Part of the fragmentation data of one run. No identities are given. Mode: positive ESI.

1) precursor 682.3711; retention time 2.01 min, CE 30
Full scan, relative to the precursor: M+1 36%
LOW: 185.0768, 412.7766
HIGH: 184.0732

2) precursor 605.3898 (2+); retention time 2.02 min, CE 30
MID: 158.6649, 216.1239, 322.9666, 397.7729, 498.8326, 567.3662, 1026.6227
HIGH: 184.0733, 605.3918

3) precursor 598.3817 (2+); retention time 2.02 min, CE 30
MID: 179.7610, 202.1083, 285.1828, 328.2105, 375.7716, 868.5540, 918.3702, 1012.5809, 1131.3450
HIGH: 246.1340, 476.8191, 598.3832

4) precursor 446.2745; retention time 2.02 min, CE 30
HIGH: 67.9466, 88.1119, 183.1012

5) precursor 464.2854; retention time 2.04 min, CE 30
MID: 97.0647, 149.8079, 448.7247
HIGH: 323.2582, 391.7417

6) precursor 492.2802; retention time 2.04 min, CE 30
HIGH: 119.0853, 216.1246, 284.6840, 363.1715, 391.7463, 430.6747

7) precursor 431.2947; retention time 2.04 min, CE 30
HIGH: 59.0603, 119.0855, 123.1169, 163.8443, 202.1076, 285.1841, 312.7143, 313.7199, 341.2413

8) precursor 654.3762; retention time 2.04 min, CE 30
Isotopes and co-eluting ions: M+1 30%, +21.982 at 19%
LOW: 164.3748, 185.0784, 328.5547
HIGH: 184.0732

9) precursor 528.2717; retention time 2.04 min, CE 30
MID: 93.0700, 97.0647, 133.0861
HIGH: 59.0604, 88.1121, 103.0390, 104.1067, 159.1153, 387.2545, 416.4649, 469.2323

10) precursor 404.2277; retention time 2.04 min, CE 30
HIGH: 54.0232, 88.1116, 99.0433, 101.0589, 113.0595, 114.1494

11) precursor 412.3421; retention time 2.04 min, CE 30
HIGH: 61.3686, 88.1121, 92.0610, 106.1646, 115.9244

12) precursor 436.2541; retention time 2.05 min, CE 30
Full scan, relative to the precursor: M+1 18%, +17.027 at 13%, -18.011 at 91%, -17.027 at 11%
HIGH: 62.3097, 122.0021, 160.5653

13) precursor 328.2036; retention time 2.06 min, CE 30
MID: 60.9951, 137.0578, 154.9188, 174.0316
HIGH: 230.0934

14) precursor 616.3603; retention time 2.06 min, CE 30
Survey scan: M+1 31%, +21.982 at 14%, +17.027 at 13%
LOW: 86.0965, 543.3779, 616.3622
HIGH: 184.0731

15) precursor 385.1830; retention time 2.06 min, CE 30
HIGH: 54.6698, 55.1280, 61.2050, 86.4506, 91.2061, 97.0648, 123.0420

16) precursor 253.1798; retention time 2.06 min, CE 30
HIGH: 67.6764

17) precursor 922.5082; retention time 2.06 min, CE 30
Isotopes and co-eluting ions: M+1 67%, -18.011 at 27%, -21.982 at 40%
LOW: 104.1068, 125.0000, 184.0520, 914.6373
HIGH: 184.0731

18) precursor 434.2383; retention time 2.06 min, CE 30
HIGH: 53.8510, 54.4784, 97.0647, 122.4320, 164.8106, 374.6240

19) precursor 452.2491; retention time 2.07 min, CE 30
HIGH: 169.8887, 205.2362, 311.2549, 444.5200

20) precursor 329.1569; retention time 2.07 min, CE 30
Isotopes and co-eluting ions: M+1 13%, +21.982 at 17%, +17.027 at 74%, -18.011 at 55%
HIGH: 52.6840, 59.7386, 64.5094, 65.8479, 71.3547, 74.1330, 77.3876, 84.2732, 105.1995, 127.9595, 159.8120, 224.0144

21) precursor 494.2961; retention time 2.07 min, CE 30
LOW: 56.9896, 58.9181, 97.0649, 102.0911, 104.1069, 111.9009, 210.9722, 256.3040
HIGH: 184.0730

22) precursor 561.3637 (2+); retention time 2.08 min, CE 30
MID: 127.2151, 140.1439, 161.7823, 162.5259, 166.1600, 202.1071, 284.1865, 285.1814, 298.2012, 313.2173, 325.7235, 341.2447, 353.7542, 454.3079, 454.8055, 485.2850, 495.3445, 499.3025, 824.5262, 825.5414
HIGH: 123.1165, 216.1233, 312.7134, 561.3649

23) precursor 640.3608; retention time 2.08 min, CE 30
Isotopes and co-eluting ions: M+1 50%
LOW: 86.0965, 640.3621
HIGH: 184.0731

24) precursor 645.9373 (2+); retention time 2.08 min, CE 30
LOW: 161.4766, 302.1947, 369.4174, 454.3019, 567.3625, 595.8859, 596.4021, 802.3515
MID: 140.1438, 166.1586, 184.0736, 184.1706, 202.1069, 284.1873, 325.7236, 334.7269, 341.2424, 375.7673, 423.3211, 476.3205, 476.8175, 495.3429, 517.8533, 624.4084, 868.5596, 869.5577, 1107.6992
HIGH: 645.9373

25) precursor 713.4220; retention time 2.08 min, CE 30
MID: 102.1152, 123.1165, 151.0955, 298.2016, 326.8933, 499.3011, 697.2458
HIGH: 184.0732, 216.1238, 713.4279

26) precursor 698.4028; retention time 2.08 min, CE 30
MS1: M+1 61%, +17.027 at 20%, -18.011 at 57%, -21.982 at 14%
LOW: 73.8752, 184.0522, 185.0766, 698.4132
HIGH: 184.0730

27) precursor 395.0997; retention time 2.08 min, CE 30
MID: 89.0593, 95.0853, 395.1007
HIGH: 105.0336, 149.0235, 238.9843, 256.9953, 264.9641, 282.9752

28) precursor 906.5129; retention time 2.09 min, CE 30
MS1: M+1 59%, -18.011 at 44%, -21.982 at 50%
LOW: 124.9999, 185.0776, 217.1401
HIGH: 184.0731

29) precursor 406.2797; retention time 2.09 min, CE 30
HIGH: 88.1113, 112.7207, 128.3510, 195.5347

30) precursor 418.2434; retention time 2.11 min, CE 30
HIGH: 74.0967, 88.1117, 97.0647, 137.1333, 164.1263, 240.2956

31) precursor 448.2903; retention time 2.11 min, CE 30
HIGH: 60.0807, 85.0283, 88.1121, 95.0856, 97.0647, 109.1002, 113.0590, 169.0859, 203.1713, 230.8699, 294.0692, 405.2010

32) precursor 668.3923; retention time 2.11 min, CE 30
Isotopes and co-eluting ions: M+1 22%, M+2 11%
LOW: 86.0963, 184.0522, 185.0760, 186.0782, 569.3929, 636.1174
HIGH: 184.0732

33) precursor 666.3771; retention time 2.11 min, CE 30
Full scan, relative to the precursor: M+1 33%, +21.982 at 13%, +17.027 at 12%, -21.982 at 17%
LOW: 185.0762, 666.3831
HIGH: 184.0731

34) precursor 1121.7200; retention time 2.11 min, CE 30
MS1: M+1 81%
HIGH: 156.8328, 166.1598, 166.9848, 269.7147, 298.2021, 348.3426, 581.3741

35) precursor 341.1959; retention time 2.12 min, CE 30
HIGH: 130.0398, 148.9177, 209.0782

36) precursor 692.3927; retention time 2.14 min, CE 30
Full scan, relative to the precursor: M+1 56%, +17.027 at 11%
LOW: 86.0965
HIGH: 184.0732

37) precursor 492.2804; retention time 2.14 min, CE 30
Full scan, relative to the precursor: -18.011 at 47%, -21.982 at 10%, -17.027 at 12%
MID: 53.9933, 89.9835, 462.2109
HIGH: 88.1120, 116.0857, 140.9144, 363.1707

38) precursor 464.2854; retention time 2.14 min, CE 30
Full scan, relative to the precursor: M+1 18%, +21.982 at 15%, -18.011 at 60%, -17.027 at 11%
HIGH: 78.8884, 165.9624, 201.1626, 249.1163, 264.3089, 299.8015, 323.2559, 326.1805, 332.3983

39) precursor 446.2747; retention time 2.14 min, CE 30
HIGH: 59.0604, 88.1118, 173.9110, 272.9278, 409.7870

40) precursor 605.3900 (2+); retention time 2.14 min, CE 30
MID: 149.4646, 300.6815, 356.7405, 397.7849, 498.3320, 498.8315, 555.3403, 567.3678, 836.9859, 1068.6444
HIGH: 184.0739, 216.1232, 605.3932

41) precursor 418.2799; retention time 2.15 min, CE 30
HIGH: 50.9233, 64.0135, 99.0441, 131.1626, 169.0857

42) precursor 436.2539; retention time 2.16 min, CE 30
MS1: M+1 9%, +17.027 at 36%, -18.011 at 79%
HIGH: 97.0643, 104.8484, 105.0139, 112.9870, 127.9520, 263.9366

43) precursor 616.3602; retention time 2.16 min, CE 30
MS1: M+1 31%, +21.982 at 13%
LOW: 133.0848, 137.4504, 465.2194
HIGH: 184.0732

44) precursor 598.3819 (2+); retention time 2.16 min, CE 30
MID: 150.9111, 172.1994, 172.6726, 184.1707, 202.1063, 206.8836, 250.8172, 277.7721, 284.6849, 285.1846, 286.8228, 296.7159, 391.6016, 447.7952, 476.8184, 868.5500, 906.1717, 938.9556
HIGH: 246.1329, 476.3194, 598.3828

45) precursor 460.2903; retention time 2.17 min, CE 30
MID: 102.0988, 147.0135, 254.2809, 422.8474
HIGH: 119.0852

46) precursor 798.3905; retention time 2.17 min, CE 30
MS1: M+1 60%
MID: 99.0811, 223.9621, 329.9649, 467.2320
HIGH: 184.0732, 225.1121

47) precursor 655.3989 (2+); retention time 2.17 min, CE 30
MID: 179.7121, 185.0766, 198.0292, 216.1241, 377.1271, 396.2672, 843.4190, 1090.2439
HIGH: 184.0732, 655.3945

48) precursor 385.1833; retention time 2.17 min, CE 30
HIGH: 52.0553, 97.0646, 106.0285, 109.0638

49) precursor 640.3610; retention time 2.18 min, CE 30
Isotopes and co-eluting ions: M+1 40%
LOW: 86.0964, 166.1049
HIGH: 184.0731

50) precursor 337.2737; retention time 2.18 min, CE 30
HIGH: 60.0807, 123.0804, 172.8661, 215.8674, 250.1954, 337.2782

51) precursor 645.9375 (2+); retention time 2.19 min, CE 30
MID: 180.6238, 184.1692, 239.4800, 305.6569, 341.2453, 375.7675, 476.3195, 495.3453, 495.8384
HIGH: 184.0733, 645.9367

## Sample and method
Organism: Caenorhabditis elegans
Instrument: Thermo Orbitrap ID-X Tribrid
Medium: NGM plates with OP50, 51 mM NaCl
Method: positive mode lipidomics, C18
Material: whole worms (day 1 adults)
Genotype: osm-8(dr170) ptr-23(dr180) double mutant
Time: day 1 adult
This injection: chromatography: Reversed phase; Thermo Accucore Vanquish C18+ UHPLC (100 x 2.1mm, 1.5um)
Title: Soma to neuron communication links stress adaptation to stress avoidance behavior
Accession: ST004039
